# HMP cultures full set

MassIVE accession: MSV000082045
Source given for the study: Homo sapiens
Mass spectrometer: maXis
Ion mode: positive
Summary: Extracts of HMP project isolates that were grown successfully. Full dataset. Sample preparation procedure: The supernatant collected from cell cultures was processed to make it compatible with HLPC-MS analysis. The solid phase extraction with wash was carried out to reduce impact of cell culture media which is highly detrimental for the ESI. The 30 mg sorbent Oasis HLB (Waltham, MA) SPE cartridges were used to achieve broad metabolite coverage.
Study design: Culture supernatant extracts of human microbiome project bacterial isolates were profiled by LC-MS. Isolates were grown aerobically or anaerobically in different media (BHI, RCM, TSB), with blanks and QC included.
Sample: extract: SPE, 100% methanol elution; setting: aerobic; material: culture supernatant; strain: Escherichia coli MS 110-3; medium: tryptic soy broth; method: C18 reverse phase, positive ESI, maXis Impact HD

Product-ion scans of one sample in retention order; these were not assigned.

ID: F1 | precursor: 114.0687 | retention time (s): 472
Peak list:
98.983 (28)
99.984 (11)
107.989 (10)
114.066 (100)

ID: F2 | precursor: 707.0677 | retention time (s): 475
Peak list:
223.032 (3)
225.012 (2)
300.021 (2)
355.015 (3)
357.012 (2)
360.978 (2)
371.050 (3)
373.044 (3)
431.016 (3)
707.067 (100)

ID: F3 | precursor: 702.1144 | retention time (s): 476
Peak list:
223.027 (46)
225.007 (96)
226.015 (32)
284.971 (44)
297.034 (30)
299.020 (61)
355.020 (63)
358.982 (34)
371.046 (100)
429.025 (36)

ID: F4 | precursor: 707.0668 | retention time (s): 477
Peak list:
162.882 (6)
216.066 (6)
226.057 (4)
371.050 (5)
416.945 (4)
429.030 (6)
430.918 (4)
432.026 (6)
691.800 (6)
707.070 (100)

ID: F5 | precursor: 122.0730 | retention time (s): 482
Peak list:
88.982 (7)
98.924 (5)
104.042 (5)
105.048 (100)
122.073 (55)

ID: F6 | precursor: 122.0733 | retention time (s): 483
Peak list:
74.928 (2)
79.036 (10)
105.048 (100)
106.058 (8)
106.991 (7)
122.073 (36)

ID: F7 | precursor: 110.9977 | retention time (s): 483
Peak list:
78.980 (9)
87.983 (24)
88.031 (9)
88.984 (11)
96.989 (100)
97.986 (18)
98.989 (11)
105.992 (60)
106.991 (10)
110.997 (9)

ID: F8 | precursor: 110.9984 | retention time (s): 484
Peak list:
78.981 (27)
87.985 (36)
88.982 (10)
96.989 (100)
97.987 (30)
99.995 (13)
100.988 (10)
105.995 (28)
106.991 (23)
108.993 (13)

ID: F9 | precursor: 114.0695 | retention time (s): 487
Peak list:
79.029 (4)
89.980 (8)
97.045 (6)
97.990 (8)
98.983 (10)
114.069 (100)

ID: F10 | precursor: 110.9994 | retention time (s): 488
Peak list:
83.972 (10)
87.985 (66)
88.983 (20)
95.988 (12)
96.989 (100)
97.101 (11)
99.991 (12)
105.993 (86)
106.990 (23)
110.999 (14)

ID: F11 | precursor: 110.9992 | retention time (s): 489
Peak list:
83.975 (11)
87.985 (37)
88.983 (17)
96.989 (100)
97.989 (10)
99.990 (10)
105.994 (49)
106.990 (16)

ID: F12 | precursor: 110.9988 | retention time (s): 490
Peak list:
78.981 (17)
87.984 (33)
88.984 (15)
96.989 (79)
97.987 (13)
105.995 (100)
106.992 (11)

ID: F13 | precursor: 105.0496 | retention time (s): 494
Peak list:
104.086 (36)
105.049 (100)

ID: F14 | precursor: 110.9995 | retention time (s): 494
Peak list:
87.986 (21)
88.988 (15)
92.982 (12)
96.989 (100)
97.986 (22)
99.990 (11)
105.993 (58)
106.992 (23)
108.999 (9)

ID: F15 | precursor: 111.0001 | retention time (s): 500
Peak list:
78.978 (12)
87.988 (47)
92.984 (10)
95.989 (17)
96.990 (100)
97.075 (11)
97.986 (24)
98.998 (11)
105.993 (59)
109.002 (18)

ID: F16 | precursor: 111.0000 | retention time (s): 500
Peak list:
78.982 (13)
87.987 (14)
88.985 (10)
96.991 (100)
97.989 (22)
98.979 (10)
99.992 (23)
105.995 (72)
106.993 (12)
109.000 (26)

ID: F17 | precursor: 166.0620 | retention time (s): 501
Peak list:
84.929 (6)
102.955 (5)
107.027 (5)
120.059 (100)
121.068 (10)
125.051 (10)
131.027 (6)
148.069 (8)

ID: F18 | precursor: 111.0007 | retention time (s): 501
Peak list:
87.985 (29)
88.981 (18)
96.991 (100)
97.990 (16)
99.987 (7)
105.954 (7)
105.979 (10)
105.995 (39)
109.002 (11)

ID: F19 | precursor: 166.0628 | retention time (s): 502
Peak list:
83.044 (12)
93.049 (7)
103.034 (8)
120.060 (100)
121.048 (9)
124.063 (31)
136.950 (11)
139.080 (10)
139.101 (9)
166.061 (21)

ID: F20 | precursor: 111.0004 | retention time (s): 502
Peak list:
78.981 (11)
87.986 (35)
96.991 (100)
97.988 (24)
99.994 (22)
105.995 (57)
109.000 (22)

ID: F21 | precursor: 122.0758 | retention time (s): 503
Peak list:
78.035 (2)
79.037 (5)
105.050 (100)
106.058 (5)
115.016 (2)
122.074 (20)

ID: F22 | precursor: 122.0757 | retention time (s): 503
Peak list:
79.036 (2)
103.032 (6)
105.050 (100)
106.054 (13)
116.956 (3)
122.075 (20)

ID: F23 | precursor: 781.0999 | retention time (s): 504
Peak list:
225.016 (5)
284.975 (6)
300.028 (4)
301.016 (5)
355.027 (8)
371.063 (10)
372.057 (5)
445.072 (3)
447.060 (4)
781.100 (100)

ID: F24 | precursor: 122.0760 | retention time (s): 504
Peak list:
79.039 (8)
103.045 (7)
105.050 (100)
106.052 (15)
122.075 (31)

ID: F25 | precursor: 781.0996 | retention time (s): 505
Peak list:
223.036 (6)
225.013 (5)
299.026 (5)
355.029 (5)
360.987 (5)
371.061 (5)
372.063 (10)
373.053 (8)
446.070 (5)
781.100 (100)

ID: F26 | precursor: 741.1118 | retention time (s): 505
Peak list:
167.032 (33)
225.014 (40)
239.064 (29)
299.027 (100)
300.026 (20)
344.936 (16)
355.029 (16)
358.988 (39)
414.987 (31)
429.039 (28)

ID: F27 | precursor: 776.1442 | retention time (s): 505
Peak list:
223.035 (39)
225.016 (65)
284.971 (50)
299.025 (45)
355.029 (54)
356.028 (26)
371.057 (100)
373.056 (24)
429.042 (28)
445.070 (24)

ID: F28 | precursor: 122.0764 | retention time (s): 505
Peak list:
79.036 (6)
105.050 (100)
106.048 (3)
106.978 (2)
122.076 (24)

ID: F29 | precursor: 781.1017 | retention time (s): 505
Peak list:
223.039 (10)
225.017 (6)
299.025 (8)
300.027 (5)
355.029 (5)
359.979 (4)
371.059 (5)
372.059 (5)
374.066 (5)
781.101 (100)

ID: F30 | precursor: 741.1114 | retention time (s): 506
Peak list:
149.021 (24)
167.031 (39)
225.015 (51)
266.968 (22)
299.027 (100)
358.988 (23)
360.994 (33)
414.989 (31)
503.046 (33)
504.047 (22)

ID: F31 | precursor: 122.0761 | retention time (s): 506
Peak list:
79.037 (7)
105.050 (100)
106.053 (11)
106.930 (3)
107.039 (5)
122.076 (25)

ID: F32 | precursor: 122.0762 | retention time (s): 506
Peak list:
79.036 (5)
80.038 (5)
82.045 (5)
88.983 (5)
93.052 (7)
103.937 (5)
105.051 (100)
106.053 (12)
122.076 (23)

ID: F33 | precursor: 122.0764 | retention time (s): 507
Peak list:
79.037 (6)
103.036 (9)
105.050 (100)
112.019 (4)
122.078 (33)

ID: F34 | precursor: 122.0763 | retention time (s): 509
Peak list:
79.039 (11)
96.037 (3)
103.035 (2)
105.052 (100)
106.053 (5)
106.934 (2)
122.076 (22)

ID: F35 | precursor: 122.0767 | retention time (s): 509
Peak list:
83.044 (6)
94.937 (4)
105.052 (100)
106.055 (17)
107.844 (3)
108.001 (3)
122.077 (34)

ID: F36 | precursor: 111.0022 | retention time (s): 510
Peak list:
78.982 (13)
87.985 (69)
96.992 (100)
97.989 (14)
99.992 (29)
105.995 (96)
107.000 (25)
108.997 (12)

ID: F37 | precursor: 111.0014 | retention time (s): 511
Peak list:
78.982 (10)
87.986 (17)
88.991 (11)
96.992 (75)
97.122 (10)
97.992 (15)
99.997 (10)
105.997 (100)

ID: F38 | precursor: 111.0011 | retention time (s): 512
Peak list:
78.983 (13)
87.989 (13)
96.991 (100)
97.986 (17)
99.990 (7)
105.994 (57)

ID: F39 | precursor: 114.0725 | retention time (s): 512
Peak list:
96.066 (14)
98.988 (7)
107.993 (11)
108.994 (9)
114.070 (100)

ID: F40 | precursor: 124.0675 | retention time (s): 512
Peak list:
83.044 (6)
106.053 (12)
124.067 (100)

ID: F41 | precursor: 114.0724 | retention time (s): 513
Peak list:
86.032 (4)
89.986 (16)
96.062 (5)
99.986 (16)
114.072 (100)

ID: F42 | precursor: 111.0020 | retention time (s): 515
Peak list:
83.981 (12)
87.987 (38)
88.986 (25)
95.991 (13)
96.990 (100)
97.991 (24)
99.994 (14)
101.930 (7)
105.996 (44)
106.995 (12)

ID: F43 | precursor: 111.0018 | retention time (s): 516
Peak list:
87.985 (33)
88.983 (8)
96.992 (100)
99.993 (9)
104.974 (10)
105.996 (54)
106.994 (26)

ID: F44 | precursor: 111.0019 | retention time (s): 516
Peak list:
78.982 (12)
83.982 (15)
87.987 (100)
89.981 (13)
96.992 (87)
97.992 (44)
99.998 (10)
105.072 (20)
106.001 (56)
106.993 (28)

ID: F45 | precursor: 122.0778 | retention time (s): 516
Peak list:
79.038 (3)
103.040 (3)
105.052 (100)
106.054 (2)
122.078 (25)

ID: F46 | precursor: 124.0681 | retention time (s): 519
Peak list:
106.056 (9)
124.068 (100)

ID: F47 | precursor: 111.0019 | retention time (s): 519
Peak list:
76.916 (8)
79.978 (10)
87.989 (33)
95.010 (12)
96.991 (100)
97.995 (25)
105.999 (77)
106.993 (17)
108.998 (10)

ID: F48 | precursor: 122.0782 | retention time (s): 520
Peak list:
79.033 (3)
105.052 (100)
106.056 (11)
122.081 (21)

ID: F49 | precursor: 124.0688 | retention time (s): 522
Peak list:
79.042 (14)
83.040 (8)
106.057 (14)
124.068 (100)

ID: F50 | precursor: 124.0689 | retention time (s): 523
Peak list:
83.045 (11)
87.014 (3)
106.051 (2)
124.070 (100)

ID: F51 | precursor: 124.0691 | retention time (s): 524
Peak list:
83.042 (10)
95.051 (4)
106.054 (11)
124.068 (100)

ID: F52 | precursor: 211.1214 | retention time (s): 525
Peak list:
85.085 (13)
86.081 (13)
102.944 (12)
112.009 (9)
114.076 (13)
128.074 (9)
135.099 (12)
136.108 (9)
183.125 (22)
211.122 (100)

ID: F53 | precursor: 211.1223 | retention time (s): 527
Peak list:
86.079 (13)
98.033 (10)
109.086 (9)
126.109 (6)
136.106 (9)
137.054 (11)
152.057 (10)
156.124 (13)
170.169 (6)
211.123 (100)

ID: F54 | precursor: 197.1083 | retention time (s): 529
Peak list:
98.051 (10)
100.060 (6)
111.027 (8)
139.131 (12)
153.041 (11)
155.057 (6)
155.110 (6)
169.111 (9)
171.954 (6)
197.107 (100)

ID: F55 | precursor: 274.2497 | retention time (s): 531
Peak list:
107.954 (10)
114.077 (8)
212.212 (5)
256.218 (5)
257.249 (5)
272.244 (5)
274.248 (100)

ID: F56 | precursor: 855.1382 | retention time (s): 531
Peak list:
223.043 (13)
299.038 (18)
300.031 (8)
355.042 (17)
357.035 (10)
371.070 (18)
372.073 (18)
373.070 (11)
429.054 (9)
855.136 (100)

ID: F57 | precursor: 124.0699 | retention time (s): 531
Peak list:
79.036 (4)
80.034 (7)
83.045 (14)
106.053 (4)
124.070 (100)

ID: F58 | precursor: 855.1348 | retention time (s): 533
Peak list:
299.033 (16)
300.036 (15)
355.036 (12)
357.045 (15)
360.996 (13)
371.068 (21)
373.063 (17)
429.053 (18)
446.087 (13)
855.136 (100)

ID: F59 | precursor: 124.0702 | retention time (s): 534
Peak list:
106.057 (12)
124.070 (100)

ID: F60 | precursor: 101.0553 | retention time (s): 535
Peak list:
100.062 (23)
101.055 (100)

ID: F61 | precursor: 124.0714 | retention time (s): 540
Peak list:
79.037 (4)
83.043 (7)
96.035 (3)
106.059 (18)
108.030 (4)
124.073 (100)

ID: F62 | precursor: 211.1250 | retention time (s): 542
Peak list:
86.084 (9)
94.953 (8)
98.081 (6)
121.077 (10)
123.063 (6)
125.049 (9)
149.064 (8)
153.114 (7)
183.135 (7)
211.125 (100)

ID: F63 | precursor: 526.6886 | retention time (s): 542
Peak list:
149.067 (11)
177.098 (14)
190.882 (100)
191.885 (10)
192.887 (10)
199.096 (9)
208.884 (27)
268.251 (10)
284.795 (10)
423.306 (11)

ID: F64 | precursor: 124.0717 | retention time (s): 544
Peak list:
84.031 (5)
105.054 (5)
106.058 (10)
124.072 (100)

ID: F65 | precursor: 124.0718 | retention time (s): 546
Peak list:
83.045 (5)
94.014 (3)
107.072 (3)
108.031 (3)
124.072 (100)

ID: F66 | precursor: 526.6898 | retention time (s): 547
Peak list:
145.087 (7)
188.889 (9)
188.907 (8)
190.885 (100)
236.111 (7)
264.997 (7)
270.287 (7)
322.780 (10)
370.190 (8)
470.942 (7)

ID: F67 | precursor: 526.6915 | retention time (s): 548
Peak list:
135.018 (7)
188.898 (12)
190.886 (100)
191.886 (32)
208.886 (17)
209.893 (8)
233.112 (7)
267.078 (7)
364.035 (8)
482.039 (7)

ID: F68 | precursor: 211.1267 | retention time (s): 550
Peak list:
83.057 (5)
86.084 (19)
99.050 (5)
109.050 (6)
126.060 (5)
167.075 (5)
168.122 (5)
180.044 (5)
183.138 (6)
211.127 (100)

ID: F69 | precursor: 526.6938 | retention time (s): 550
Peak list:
174.982 (8)
177.090 (9)
184.868 (9)
188.875 (10)
190.888 (100)
199.190 (12)
231.911 (9)
302.829 (7)
342.746 (9)
452.194 (8)

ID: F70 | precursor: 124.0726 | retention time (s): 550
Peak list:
105.951 (3)
106.059 (20)
106.080 (3)
107.059 (4)
124.073 (100)

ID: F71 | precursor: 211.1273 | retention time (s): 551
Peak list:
79.037 (12)
86.081 (6)
109.084 (8)
140.057 (9)
170.140 (10)
170.172 (6)
183.114 (11)
183.135 (23)
211.126 (100)

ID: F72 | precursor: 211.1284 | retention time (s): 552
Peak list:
86.088 (11)
98.042 (8)
123.102 (9)
136.120 (11)
138.089 (7)
151.137 (8)
155.134 (10)
183.065 (14)
183.140 (12)
211.128 (100)

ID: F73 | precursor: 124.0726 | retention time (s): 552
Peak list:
105.053 (7)
106.058 (22)
124.073 (100)

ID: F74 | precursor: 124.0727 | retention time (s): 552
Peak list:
97.090 (3)
106.059 (13)
107.065 (2)
108.041 (2)
113.044 (2)
124.073 (100)

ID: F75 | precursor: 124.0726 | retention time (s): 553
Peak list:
81.047 (4)
83.052 (20)
84.032 (5)
106.057 (7)
124.072 (100)

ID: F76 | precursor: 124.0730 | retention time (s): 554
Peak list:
106.058 (16)
109.053 (6)
116.961 (4)
124.072 (100)

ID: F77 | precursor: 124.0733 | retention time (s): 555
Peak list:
83.049 (7)
95.055 (3)
106.060 (14)
108.057 (10)
124.073 (100)

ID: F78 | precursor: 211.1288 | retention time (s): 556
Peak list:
93.058 (12)
136.106 (9)
138.112 (12)
140.062 (9)
162.069 (9)
165.111 (9)
171.104 (13)
194.087 (14)
195.094 (9)
211.129 (100)

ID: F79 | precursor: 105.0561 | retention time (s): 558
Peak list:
79.041 (3)
103.040 (10)
105.056 (100)

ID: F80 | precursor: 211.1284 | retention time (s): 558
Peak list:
86.085 (10)
97.084 (7)
98.047 (10)
114.071 (6)
122.055 (9)
126.029 (6)
153.115 (10)
154.070 (9)
170.179 (8)
211.129 (100)

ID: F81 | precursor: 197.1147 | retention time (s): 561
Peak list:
80.933 (6)
85.049 (9)
123.072 (5)
139.092 (6)
150.100 (8)
156.156 (11)
169.121 (6)
180.082 (6)
197.115 (100)

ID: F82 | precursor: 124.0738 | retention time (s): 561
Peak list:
106.058 (5)
124.073 (100)

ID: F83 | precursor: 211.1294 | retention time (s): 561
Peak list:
81.059 (9)
86.084 (14)
98.045 (7)
111.045 (7)
136.107 (5)
137.083 (7)
154.063 (7)
166.106 (7)
211.131 (100)

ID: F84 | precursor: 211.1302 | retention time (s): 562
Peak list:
86.084 (40)
98.050 (17)
113.055 (9)
114.084 (13)
123.068 (9)
136.105 (13)
137.086 (15)
138.116 (9)
183.133 (9)
211.131 (100)

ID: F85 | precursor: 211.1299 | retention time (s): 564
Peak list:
80.926 (7)
81.041 (7)
86.043 (8)
98.044 (15)
114.078 (7)
115.079 (8)
125.039 (11)
128.075 (6)
153.152 (7)
211.134 (100)

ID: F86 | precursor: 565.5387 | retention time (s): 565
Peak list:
281.280 (28)
282.264 (85)
283.262 (18)
299.291 (43)
300.289 (11)
309.311 (32)
310.294 (59)
311.298 (16)
327.320 (36)
565.540 (100)

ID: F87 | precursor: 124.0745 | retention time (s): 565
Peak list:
106.063 (14)
124.075 (100)

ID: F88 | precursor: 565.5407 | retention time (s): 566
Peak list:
281.279 (31)
282.263 (86)
283.270 (21)
299.290 (36)
300.294 (10)
309.311 (26)
310.296 (66)
311.297 (13)
327.320 (41)
565.540 (100)

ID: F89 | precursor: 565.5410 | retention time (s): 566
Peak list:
281.282 (24)
282.264 (93)
283.267 (15)
299.290 (45)
309.311 (25)
310.295 (87)
311.299 (17)
327.320 (50)
328.324 (12)
565.540 (100)

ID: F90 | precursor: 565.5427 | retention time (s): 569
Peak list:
281.282 (23)
282.266 (100)
283.269 (18)
299.290 (31)
300.296 (6)
309.311 (19)
310.296 (87)
311.298 (18)
327.321 (32)
565.544 (67)

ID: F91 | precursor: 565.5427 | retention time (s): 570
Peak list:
281.282 (20)
282.265 (100)
283.267 (14)
299.291 (34)
300.296 (6)
309.311 (23)
310.296 (98)
311.297 (21)
327.322 (34)
565.542 (70)

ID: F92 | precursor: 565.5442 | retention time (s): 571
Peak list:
281.283 (27)
282.266 (87)
283.269 (20)
299.292 (55)
309.311 (29)
310.296 (74)
311.299 (14)
327.322 (53)
328.327 (10)
565.543 (100)

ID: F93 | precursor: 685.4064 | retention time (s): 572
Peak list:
167.049 (2)
188.906 (2)
190.890 (2)
205.842 (2)
310.325 (2)
363.150 (3)
565.552 (5)
667.447 (3)
682.959 (2)
685.407 (100)

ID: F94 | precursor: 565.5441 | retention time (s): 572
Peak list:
281.282 (26)
282.266 (100)
283.270 (21)
299.291 (34)
309.314 (19)
310.297 (96)
311.298 (20)
327.322 (32)
328.327 (11)
565.544 (83)

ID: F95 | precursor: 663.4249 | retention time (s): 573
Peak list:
251.032 (29)
327.064 (47)
383.126 (57)
439.188 (94)
495.247 (80)
496.251 (39)
551.310 (37)
607.363 (100)
608.364 (36)
663.426 (75)

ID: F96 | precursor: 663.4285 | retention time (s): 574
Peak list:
327.065 (52)
383.125 (43)
439.185 (100)
440.185 (28)
495.243 (78)
496.246 (37)
551.305 (52)
607.369 (97)
608.370 (38)
663.430 (67)

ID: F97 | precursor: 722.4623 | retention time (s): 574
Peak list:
327.063 (10)
439.189 (13)
495.245 (39)
496.254 (15)
551.306 (11)
607.369 (13)
663.429 (44)
664.434 (26)
685.409 (100)
686.413 (22)

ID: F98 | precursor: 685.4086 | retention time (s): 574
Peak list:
148.906 (1)
203.886 (1)
327.061 (1)
496.999 (1)
515.276 (1)
520.992 (1)
618.824 (1)
683.098 (1)
683.602 (1)
685.410 (100)

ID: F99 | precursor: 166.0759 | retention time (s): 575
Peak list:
82.931 (5)
93.064 (6)
103.043 (17)
104.046 (8)
108.052 (4)
120.070 (100)
124.074 (18)
131.040 (5)
139.110 (15)
149.044 (5)

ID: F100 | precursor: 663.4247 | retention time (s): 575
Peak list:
83.053 (15)
327.064 (35)
383.128 (70)
439.186 (53)
440.183 (14)
495.249 (47)
551.331 (20)
607.366 (60)
608.380 (15)
663.433 (100)
